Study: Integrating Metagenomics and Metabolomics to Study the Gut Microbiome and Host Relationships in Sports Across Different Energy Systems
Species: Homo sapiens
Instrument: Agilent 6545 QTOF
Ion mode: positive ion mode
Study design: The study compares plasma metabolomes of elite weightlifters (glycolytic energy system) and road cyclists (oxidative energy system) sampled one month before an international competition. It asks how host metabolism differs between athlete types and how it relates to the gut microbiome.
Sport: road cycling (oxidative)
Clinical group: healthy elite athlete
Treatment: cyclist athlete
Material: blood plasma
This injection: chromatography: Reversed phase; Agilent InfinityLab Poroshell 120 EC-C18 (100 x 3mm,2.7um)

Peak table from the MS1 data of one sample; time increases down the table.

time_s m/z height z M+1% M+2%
1019 876.801 1.9e3 - - -
1019 1046.794 1.8e3 - - -
1020 798.610 6.0e3 - - -
1020 686.441 5.5e3 - - -
1020 547.436 5.1e3 - - -
1020 586.451 4.8e3 - - -
1020 688.502 4.5e3 - - -
1020 429.373 3.8e3 - - -
1020 485.383 3.2e3 - - -
1020 898.459 2.3e3 - - -
1020 525.394 2.2e3 - - -
1020 575.504 2.2e3 - - -
1020 854.622 2.1e3 - - -
1020 802.597 2.0e3 - - -
1020 135.117 1.9e3 - - -
1020 549.451 1.9e3 - - -
1020 543.429 1.9e3 - - -
1020 956.683 1.8e3 3 130 -
1020 717.591 1.7e3 - - -
1021 456.347 4.5e3 1 46 53
1021 910.520 2.7e3 - - -
1021 743.614 2.4e3 - - -
1021 890.498 2.2e3 - - -
1021 756.673 1.6e3 - - -
1022 862.628 6.5e3 1 50 -
1022 107.049 5.2e3 - - -
1022 766.697 3.0e3 - - -
1022 717.561 2.4e3 - - -
1022 851.500 2.3e3 - - -
1022 804.639 2.0e3 - - -
1023 431.353 8.2e3 - - -
1023 177.055 7.3e3 - - -
1023 549.411 7.2e3 1 46 -
1023 541.367 3.9e3 - - -
1023 764.596 3.8e3 - - -
1023 695.505 2.8e3 - - -
1023 416.389 2.7e3 - - -
1023 447.346 2.6e3 - - -
1023 694.547 2.5e3 - - -
1023 753.586 2.1e3 - - -
1023 777.572 1.9e3 - - -
1023 983.395 1.7e3 - - -
1024 633.452 5.4e3 - - -
1024 391.357 3.5e3 - - -
1024 560.476 3.5e3 - - -
1024 163.112 3.2e3 - - -
1024 696.614 3.0e3 - - -
1024 102.091 2.6e3 - - -
1024 719.538 2.2e3 - - -
1024 548.469 1.9e3 - - -
1024 577.127 1.9e3 - - -
1024 122.054 1.7e3 - - -
1025 428.366 4.0e3 - - -
1026 667.186 7.5e3 1 41 -
1026 619.196 5.9e3 - - -
1026 1094.718 5.0e3 - - -
1026 599.251 3.5e3 - - -
1026 521.484 2.9e3 - - -
1026 399.251 2.3e3 - - -
1026 942.342 2.3e3 - - -
1027 605.236 7.4e3 1 55 -
1027 255.113 7.4e3 - - -
1027 1064.672 6.6e3 1 67 -
1027 285.121 6.6e3 - - -
1027 242.104 6.5e3 - - -
1027 271.145 6.3e3 - - -
1027 253.097 5.6e3 - - -
1027 227.118 4.9e3 - - -
1027 623.227 4.6e3 - - -
1027 645.256 4.1e3 - - -
1027 454.374 3.6e3 - - -
1027 297.243 3.2e3 - - -
1027 637.160 3.2e3 - - -
1027 240.126 3.1e3 - - -
1027 478.198 3.0e3 - - -
1028 613.184 5.8e3 1 41 -
1028 642.154 4.0e3 - - -
1029 305.304 5.3e3 - - -
1029 489.414 4.7e3 - - -
1029 221.085 2.5e3 - - -
1029 321.316 2.2e3 - - -
1029 957.684 2.1e3 - - -
1029 631.483 1.8e3 - - -
1030 445.389 6.1e3 - - -
1030 462.415 5.9e3 - - -
1030 535.473 5.1e3 - - -
1030 505.426 4.6e3 - - -
1030 726.561 3.8e3 - - -
1030 385.348 3.4e3 - - -
1030 467.373 3.1e3 - - -
1030 184.089 2.8e3 - - -
1030 789.675 2.5e3 - - -
1030 383.332 2.5e3 - - -
1030 830.616 2.4e3 - - -
1030 767.702 2.4e3 - - -
1030 868.513 2.2e3 - - -
1030 420.320 2.0e3 - - -
1031 751.569 7.9e3 - - -
1031 763.594 7.7e3 - - -
1031 747.574 7.2e3 - - -
